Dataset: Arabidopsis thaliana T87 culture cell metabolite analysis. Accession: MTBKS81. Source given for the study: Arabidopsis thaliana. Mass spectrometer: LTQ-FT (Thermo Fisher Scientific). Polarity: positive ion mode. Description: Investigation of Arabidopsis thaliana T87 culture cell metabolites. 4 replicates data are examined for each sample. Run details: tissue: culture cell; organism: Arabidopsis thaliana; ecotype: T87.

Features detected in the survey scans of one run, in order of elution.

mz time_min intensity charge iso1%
1105.971 24.37 1.8e4 - -
877.662 24.37 1.8e4 - -
1248.203 24.37 1.3e4 - -
249.206 24.39 3.0e4 - -
1351.053 24.39 2.4e4 - -
922.309 24.39 1.8e4 - -
1201.382 24.40 2.3e4 - -
644.235 24.40 2.0e4 - -
788.277 24.42 3.6e4 - -
1009.467 24.42 3.2e4 2 85
1491.126 24.42 2.0e4 - -
941.075 24.44 3.5e4 - -
901.117 24.45 3.8e4 - -
473.181 24.45 2.9e4 - -
1058.207 24.45 2.9e4 2 65
503.181 24.47 2.7e4 - -
1063.379 24.47 2.3e4 1 67
508.219 24.47 1.7e4 - -
847.068 24.47 1.5e4 - -
251.596 24.47 1.2e4 - -
543.185 24.48 5.5e4 1 26
1058.425 24.48 4.6e4 1 77
1108.570 24.50 4.3e4 - -
249.206 24.50 4.1e4 - -
1058.331 24.50 2.4e4 - -
923.640 24.50 2.2e4 - -
269.115 24.50 1.0e4 - -
1108.768 24.51 5.5e4 - -
1108.973 24.51 4.1e4 - -
924.645 24.51 3.7e4 - -
1109.170 24.51 3.1e4 - -
739.259 24.51 2.9e4 1 51
1108.371 24.51 2.5e4 - -
252.217 24.51 2.3e4 - -
923.807 24.53 5.0e4 2 115
1201.157 24.53 2.5e4 - -
266.232 24.53 2.3e4 - -
940.738 24.53 2.2e4 - -
294.266 24.53 1.1e4 - -
504.184 24.53 5.8e3 - -
940.852 24.54 3.2e4 - -
924.277 24.54 2.1e4 - -
699.280 24.54 2.0e4 - -
1058.456 24.56 2.8e4 - -
941.186 24.56 2.1e4 - -
664.373 24.56 1.6e4 - -
1058.584 24.57 3.1e4 - -
846.966 24.57 2.8e4 - -
252.217 24.59 1.9e4 - -
295.267 24.60 1.5e4 - -
266.232 24.63 1.7e4 - -
557.164 24.66 1.7e4 - -
373.129 24.66 1.6e4 - -
552.208 24.68 5.4e4 1 29
997.361 24.71 3.0e4 - -
252.217 24.71 2.6e4 - -
295.267 24.73 1.9e4 - -
736.319 24.73 1.1e4 - -
996.791 24.74 1.9e4 - -
699.245 24.74 1.2e4 - -
380.192 24.76 1.4e4 - -
363.165 24.76 6.8e3 - -
997.217 24.77 2.5e4 - -
997.504 24.77 1.6e4 - -
895.338 24.77 1.1e4 - -
223.452 24.77 9.7e3 - -
644.235 24.77 9.0e3 - -
997.074 24.79 1.8e4 - -
391.284 24.79 9.3e3 - -
503.192 24.82 1.4e4 - -
252.217 24.83 2.2e4 - -
490.229 24.85 9.1e3 - -
266.232 24.86 2.2e4 - -
249.207 24.90 2.4e4 - -
295.267 24.91 1.9e4 - -
658.214 24.94 3.0e4 - -
831.914 24.96 4.2e4 2 62
609.219 24.97 3.1e4 - -
626.245 24.99 2.4e4 - -
1007.498 25.02 2.5e4 - -
557.164 25.03 5.5e4 1 35
343.118 25.03 3.8e4 - -
249.206 25.03 3.8e4 - -
1384.812 25.03 3.4e4 - -
923.708 25.05 5.2e4 - -
1384.937 25.05 5.1e4 - -
1108.447 25.05 3.4e4 - -
786.262 25.05 2.2e4 - -
1091.338 25.05 2.1e4 - -
343.113 25.05 6.0e3 - -
1231.613 25.06 5.2e4 - -
923.790 25.06 4.0e4 - -
1086.384 25.06 3.1e4 1 82
1007.862 25.06 2.7e4 - -
552.196 25.06 2.3e4 - -
252.086 25.06 1.9e4 - -
276.106 25.06 8.2e3 - -
1385.439 25.08 2.6e4 - -
276.104 25.08 1.4e4 - -
1231.278 25.11 5.4e4 - -
1108.350 25.11 4.8e4 - -
924.042 25.11 4.0e4 - -
1007.590 25.11 3.9e4 - -
1231.053 25.11 3.7e4 3 136
252.086 25.11 2.4e4 - -
748.738 25.11 2.3e4 - -
923.541 25.11 2.2e4 3 116
1107.946 25.11 1.9e4 - -
1108.249 25.13 3.6e4 - -
266.232 25.13 2.4e4 - -
271.188 25.13 1.3e4 - -
1385.062 25.14 3.9e4 - -
1007.315 25.14 2.9e4 - -
1108.549 25.14 2.3e4 - -
1007.682 25.16 3.6e4 - -
923.622 25.16 2.9e4 3 99
681.198 25.16 2.8e4 - -
1231.165 25.17 5.1e4 - -
1230.944 25.17 3.6e4 - -
1385.189 25.17 3.4e4 - -
886.750 25.17 1.7e4 - -
1108.151 25.19 2.9e4 - -
1108.047 25.19 2.5e4 - -
886.608 25.19 1.7e4 - -
681.032 25.19 1.7e4 - -
817.035 25.20 3.0e4 - -
1034.207 25.20 1.2e4 - -
271.188 25.22 1.6e4 - -
1037.366 25.22 1.4e4 - -
1273.921 25.25 4.0e4 2 86
1274.252 25.25 3.2e4 - -
693.905 25.25 1.4e4 - -
250.209 25.25 1.0e4 - -
1072.405 25.26 1.0e4 - -
1274.087 25.28 3.6e4 - -
1241.974 25.29 5.5e4 - -
931.395 25.29 4.2e4 2 73
931.146 25.29 2.6e4 - -
1242.309 25.31 3.7e4 - -
860.060 25.31 3.7e4 - -
1016.340 25.31 3.7e4 - -
798.770 25.31 2.4e4 - -
931.814 25.31 2.1e4 - -
745.587 25.31 2.0e4 - -
620.764 25.31 1.1e4 - -
1241.350 25.31 1.0e4 - -
1117.428 25.31 9.7e3 - -
223.446 25.31 7.3e3 - -
859.980 25.32 5.5e4 - -
1117.977 25.32 4.8e4 - -
1117.375 25.32 4.3e4 2 125
1117.274 25.32 3.6e4 2 164
955.382 25.32 3.5e4 1 53
1241.572 25.32 1.3e4 - -
374.141 25.32 9.3e3 - -
1015.796 25.34 5.3e4 - -
1396.973 25.34 4.6e4 - -
859.904 25.34 4.5e4 - -
1117.177 25.34 3.0e4 - -
1396.348 25.34 3.0e4 2 129
859.986 25.34 2.8e4 - -
931.730 25.34 2.7e4 - -
860.134 25.34 2.7e4 - -
1241.194 25.34 2.6e4 3 327
266.232 25.34 2.3e4 - -
252.217 25.34 2.2e4 - -
931.562 25.35 5.4e4 - -
859.750 25.35 4.2e4 - -
859.675 25.35 3.4e4 - -
750.288 25.35 1.0e4 - -
1241.796 25.35 9.9e3 - -
1242.085 25.37 5.6e4 - -
798.556 25.37 3.6e4 - -
1397.223 25.37 3.5e4 - -
798.628 25.37 2.8e4 - -
620.820 25.37 8.8e3 - -
1016.250 25.39 5.2e4 - -
1241.307 25.39 4.9e4 - -
859.829 25.39 3.7e4 - -
798.699 25.39 3.0e4 - -
1016.432 25.39 3.0e4 - -
538.229 25.39 2.4e4 - -
1397.099 25.39 2.3e4 - -
543.184 25.39 1.0e4 - -
1117.627 25.39 9.7e3 - -
1015.978 25.40 5.7e4 - -
1396.471 25.40 3.2e4 - -
252.217 25.40 2.3e4 - -
798.483 25.42 3.4e4 - -
931.230 25.42 3.0e4 - -
266.232 25.42 2.1e4 - -
1053.238 25.42 1.7e4 - -
798.339 25.42 1.7e4 - -
753.213 25.42 6.4e3 - -
1015.886 25.43 4.6e4 - -
784.911 25.43 2.7e4 - -
860.213 25.43 2.1e4 - -
392.469 25.43 2.0e4 - -
1118.177 25.43 1.7e4 - -
392.338 25.43 9.1e3 - -
